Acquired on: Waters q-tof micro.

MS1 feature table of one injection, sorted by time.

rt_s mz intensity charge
499 934.794 6.4e3 -
499 642.617 2.9e3 -
499 909.764 1.5e3 -
499 562.525 1.4e3 -
499 981.867 6.9e3 -
499 1006.878 3.1e3 -
499 561.523 2.2e3 -
499 839.747 7.9e3 1
499 817.765 2.3e3 1
499 909.816 1.8e3 -
499 383.331 1.7e3 -
499 888.807 1.5e3 1
499 945.858 1.4e3 -
500 720.666 8.4e3 -
500 860.806 5.7e3 1
500 725.621 5.2e3 1
500 942.844 3.7e3 -
500 897.757 3.3e3 -
500 830.719 3.1e3 1
500 996.880 2.5e3 -
500 726.621 2.4e3 1
500 958.861 1.8e3 -
500 790.559 1.4e3 -
500 959.804 9.5e3 1
500 835.794 7.1e3 -
500 921.789 4.8e3 1
500 982.871 3.5e3 -
500 911.821 2.6e3 -
500 937.762 2.0e3 -
500 536.512 2.0e3 -
500 563.539 3.9e3 1
500 1007.883 2.3e3 -
500 841.743 1.4e3 -
500 839.785 7.6e3 1
500 995.875 3.4e3 -
500 751.635 3.3e3 1
500 741.601 1.8e3 -
500 871.704 1.6e3 -
500 792.745 1.5e3 -
500 863.813 1.5e3 -
500 857.725 1.4e3 -
500 808.775 1.1e4 -
500 746.680 7.6e3 1
500 535.509 5.8e3 -
500 975.779 4.0e3 1
500 932.847 3.9e3 -
501 895.774 1.2e4 1
501 813.731 9.3e3 1
501 836.798 4.1e3 1
501 791.748 2.8e3 1
501 830.708 2.8e3 -
501 810.783 2.7e3 -
501 970.864 2.6e3 -
501 845.721 1.5e3 -
501 933.789 8.7e3 -
501 537.523 4.5e3 1
501 849.800 3.1e3 -
501 931.758 1.4e3 -
501 985.821 3.3e3 1
501 837.789 1.4e3 -
501 950.767 3.6e3 -
501 875.817 2.5e3 -
501 937.754 1.8e3 -
502 911.745 5.0e3 1
502 787.710 3.8e3 1
502 782.762 2.8e3 1
502 509.490 2.7e3 -
502 1066.915 2.2e3 1
502 1008.890 1.9e3 -
502 803.689 1.6e3 1
502 869.757 1.1e4 -
502 782.754 2.9e3 1
502 765.737 1.5e3 1
502 888.836 1.5e3 -
502 856.708 1.4e3 -
502 823.790 1.4e3 -
502 884.808 2.4e3 -
502 885.733 6.3e3 1
502 772.695 3.0e3 1
502 1040.895 2.6e3 1
502 1001.789 1.8e3 1
502 947.812 1.7e3 -
502 870.760 6.1e3 -
502 943.840 3.5e3 1
503 941.798 2.2e3 -
503 968.862 1.6e3 -
503 860.719 1.6e3 -
503 957.761 1.4e3 1
503 383.367 3.1e3 -
503 839.781 8.0e3 -
503 843.743 5.4e3 1
503 838.787 1.0e4 1
503 936.835 4.0e3 -
503 859.718 3.1e3 -
503 915.780 2.8e3 -
503 829.706 1.9e3 -
503 975.779 2.9e3 -
503 923.737 1.5e3 -
503 923.788 1.4e3 -
504 887.820 1.6e3 -
504 917.809 5.1e3 -
504 916.785 2.3e3 -
504 947.798 1.4e3 -
504 866.771 1.7e3 -
504 931.746 1.4e3 -
504 911.823 3.4e3 -
504 708.519 1.5e3 -
505 301.141 1.9e3 -
505 862.821 3.2e3 -
505 867.770 1.6e3 1
505 892.828 1.5e3 -
505 239.148 1.4e3 -
505 934.781 4.1e3 -
505 867.787 1.9e3 1
505 912.834 8.0e3 1
505 918.794 3.6e3 1
505 953.855 2.0e3 -
505 841.760 1.9e3 1
505 863.823 1.6e3 -
505 940.855 1.4e3 1
506 917.801 6.2e3 -
506 836.806 3.3e3 1
506 915.791 1.7e3 -
506 978.785 1.4e3 -
506 837.806 1.8e3 -
506 979.796 1.4e3 -
506 959.879 3.1e3 -
506 933.773 3.1e3 -
506 927.854 1.5e3 -
506 886.823 6.1e3 1
506 326.379 1.6e3 -
506 891.780 4.1e3 1
506 907.753 2.7e3 -
506 978.795 2.5e3 -
506 928.754 1.7e3 -
506 838.790 1.5e3 -
507 971.876 8.3e3 1
507 961.823 4.7e3 1
507 853.795 2.1e3 -
507 943.834 2.0e3 1
507 958.873 6.9e3 -
507 938.849 3.4e3 1
507 960.884 2.3e3 -
507 977.787 4.3e3 -
508 956.867 1.2e4 1
508 997.888 2.2e3 1
508 886.779 2.0e3 -
508 605.547 1.5e3 1
508 887.813 1.9e3 1
508 1033.900 1.7e3 -
509 917.786 1.7e3 -
509 982.880 6.0e3 1
509 886.796 3.2e3 -
509 722.509 1.5e3 -
509 577.519 1.9e3 1
509 411.399 1.5e3 1
510 860.793 2.9e3 -
510 960.829 1.4e3 -
510 579.535 3.7e3 -
510 882.831 3.7e3 -
510 856.812 1.7e3 -
510 962.850 1.6e3 -
511 909.880 1.4e3 -
511 580.542 1.4e3 -
511 1010.903 1.5e3 -
511 886.816 2.0e3 1
513 987.834 1.9e3 1
513 326.380 1.7e3 -
513 944.863 3.8e3 -
513 589.557 3.6e3 1
513 885.768 2.5e3 -
513 301.142 1.6e3 -
513 939.779 1.5e3 -
513 889.841 3.5e3 1
513 921.859 1.6e3 -
513 722.505 1.4e3 -
513 591.575 1.4e3 -
513 696.665 5.0e3 1
513 903.849 4.9e3 -
513 845.796 3.0e3 1
513 1009.899 2.0e3 -
513 1034.912 1.7e3 -
513 871.789 1.5e3 -
513 960.842 1.4e3 -
513 923.805 4.3e3 1
513 727.634 2.4e3 -
513 383.329 1.5e3 -
514 918.851 9.3e3 -
514 701.622 4.6e3 1
514 722.683 3.5e3 1
514 865.850 2.8e3 -
514 843.767 3.8e3 1
514 1008.896 2.9e3 -
514 717.599 1.4e3 -
514 819.781 8.3e3 1
514 909.775 2.1e3 -
515 864.831 6.8e3 1
515 944.870 2.7e3 -
515 913.761 1.8e3 1
515 877.833 6.9e3 -
515 748.698 6.4e3 -
515 939.848 1.5e3 -
515 859.746 2.7e3 -
515 970.886 1.5e3 -
515 753.654 3.8e3 1
515 888.838 3.3e3 -
515 161.133 2.1e3 -
515 769.625 1.5e3 -
515 591.567 1.4e3 1
516 892.835 1.2e4 -
516 749.700 3.8e3 1
516 565.556 3.5e3 1
516 774.713 3.2e3 1
516 551.504 2.2e3 -
516 675.601 2.1e3 1
516 793.764 6.7e3 1
516 897.791 4.6e3 1
516 890.850 2.1e3 -
516 944.853 1.9e3 -
516 670.648 1.9e3 1
516 831.721 7.1e3 1
516 851.816 5.0e3 -
516 904.824 2.0e3 -
516 722.516 1.4e3 -
516 960.865 1.6e3 -
516 779.665 1.4e3 -
517 915.860 2.4e3 -
517 866.821 6.2e3 -
517 945.841 1.9e3 -
517 914.852 3.6e3 -
517 887.748 1.4e3 -
517 916.861 1.4e3 -
519 963.837 8.2e3 -
519 1005.823 2.3e3 -
519 965.843 2.0e3 -
519 979.811 7.1e3 1
519 961.887 1.7e3 -
519 961.803 1.6e3 1
519 986.902 2.9e3 -
519 999.902 2.8e3 1
519 964.841 5.3e3 -
519 1006.828 2.1e3 -
519 990.858 1.9e3 -
519 940.868 1.7e3 -
519 984.896 5.3e3 -
519 102.128 2.7e3 -
519 935.787 1.8e3 1
520 960.887 6.2e3 -
520 537.528 1.4e3 -
520 953.795 1.2e4 1
520 973.892 5.1e3 1
520 985.899 4.4e3 -
520 989.848 3.1e3 -
520 961.903 1.8e3 -
521 850.822 1.4e3 -
521 914.833 2.1e3 -
521 934.873 8.1e3 1
521 708.512 1.5e3 1
521 1005.839 1.9e3 -
521 981.830 1.7e3 -
522 1010.911 2.1e3 -
522 947.878 7.1e3 1
522 990.862 1.7e3 -
522 928.783 1.1e4 1
523 909.860 3.5e3 1
523 921.861 7.7e3 1
523 883.835 2.1e3 -
523 972.894 1.6e3 -
523 195.123 1.4e3 -
524 973.898 1.9e3 -
525 911.792 3.7e3 1
525 722.510 1.8e3 -
525 890.841 1.7e3 -
525 933.880 1.5e3 -
526 967.821 1.4e3 1
526 911.828 1.5e3 -
526 1036.931 1.4e3 -
526 946.881 2.4e3 -
527 895.814 3.3e3 1
527 912.786 1.6e3 -
527 906.863 4.7e3 -
527 905.865 4.3e3 -
527 891.855 3.6e3 1
527 890.855 3.2e3 -
527 920.877 3.0e3 -
527 288.922 1.5e3 -
527 708.504 1.4e3 -
528 886.775 5.8e3 1
528 591.571 4.7e3 1
528 847.810 2.6e3 -
528 848.816 2.3e3 1
528 750.710 2.0e3 1
528 771.641 1.9e3 -
528 186.222 1.6e3 -
528 921.866 2.6e3 1
528 755.670 2.2e3 -
528 239.149 1.4e3 -
529 920.863 2.6e3 -
529 893.879 1.5e3 -
529 859.753 8.2e3 1
529 776.728 2.8e3 1
529 724.693 1.8e3 1
529 880.847 4.5e3 1
529 879.846 4.7e3 -
529 894.851 2.3e3 1
529 537.526 1.7e3 1
529 301.141 1.7e3 -
530 821.797 4.4e3 1
530 781.682 1.5e3 -
530 845.800 1.6e3 -
530 1034.857 1.4e3 -
530 1007.841 5.7e3 1
530 1017.883 1.8e3 1
531 991.868 6.9e3 1
531 1027.935 2.1e3 1
531 855.774 1.7e3 -
531 1012.926 3.7e3 1
531 967.857 2.4e3 -
531 854.775 2.8e3 1
531 1009.847 2.1e3 1
531 1064.961 1.8e3 1
531 1001.922 3.3e3 1
531 1002.922 2.2e3 1
532 965.851 1.0e4 1
532 981.826 9.7e3 1
532 1033.858 2.0e3 -
532 1090.971 2.0e3 -
532 1013.916 1.7e3 -
532 301.140 1.5e3 -
533 1091.978 1.5e3 -
533 963.906 1.7e3 1
533 1038.942 1.6e3 1
533 430.913 1.4e3 -
533 940.840 4.3e3 -
533 955.810 6.5e3 1
534 941.837 1.5e3 -
534 186.222 1.8e3 -
534 195.123 1.4e3 -
534 939.837 5.9e3 -
534 976.911 1.8e3 -
535 1033.869 1.5e3 1
535 913.821 4.7e3 1
535 929.795 5.0e3 1
535 326.376 1.6e3 -
536 908.866 9.2e3 1
536 949.888 1.8e3 1
536 1000.923 1.4e3 1
537 961.903 1.5e3 -
537 974.912 2.5e3 -
538 918.894 1.4e3 -
539 897.827 3.3e3 1
539 913.799 2.6e3 1
540 893.873 2.3e3 -
540 969.825 1.5e3 -
540 288.923 1.4e3 -
540 922.881 1.7e3 -
540 948.894 2.5e3 1
541 871.808 5.1e3 1
541 593.583 1.9e3 -
541 887.783 4.1e3 -
541 866.853 5.6e3 1
541 778.744 2.2e3 1
541 908.881 2.1e3 -
541 907.890 1.6e3 -
541 1020.903 3.3e3 1
541 849.828 1.8e3 1
541 923.874 1.6e3 1
541 799.671 1.5e3 -
542 1014.942 1.1e4 1
542 1035.871 3.1e3 1
542 773.658 2.7e3 1
542 1139.930 1.7e3 -
542 907.872 1.6e3 -
542 888.780 2.2e3 -
542 752.729 5.8e3 -
542 753.728 4.6e3 1
542 1019.899 4.1e3 -
542 757.681 3.3e3 1
542 1123.962 1.7e3 -
542 1121.016 1.5e3 1
542 1067.960 1.4e3 1
542 1119.004 3.8e3 -
542 1040.958 3.6e3 1
542 1145.012 1.8e3 1
542 1097.949 1.6e3 -
542 1092.991 4.2e3 1
542 1029.956 3.4e3 1
543 856.789 9.6e3 1
543 993.883 9.2e3 1
543 1145.021 2.0e3 -
543 908.821 1.8e3 1
543 1124.974 1.7e3 1
543 186.220 1.6e3 -
543 887.770 3.2e3 -
543 1120.008 3.0e3 -
543 1066.976 2.7e3 1
543 861.745 2.7e3 1
543 877.716 2.2e3 1
543 1098.953 1.4e3 -
543 1009.856 5.5e3 -
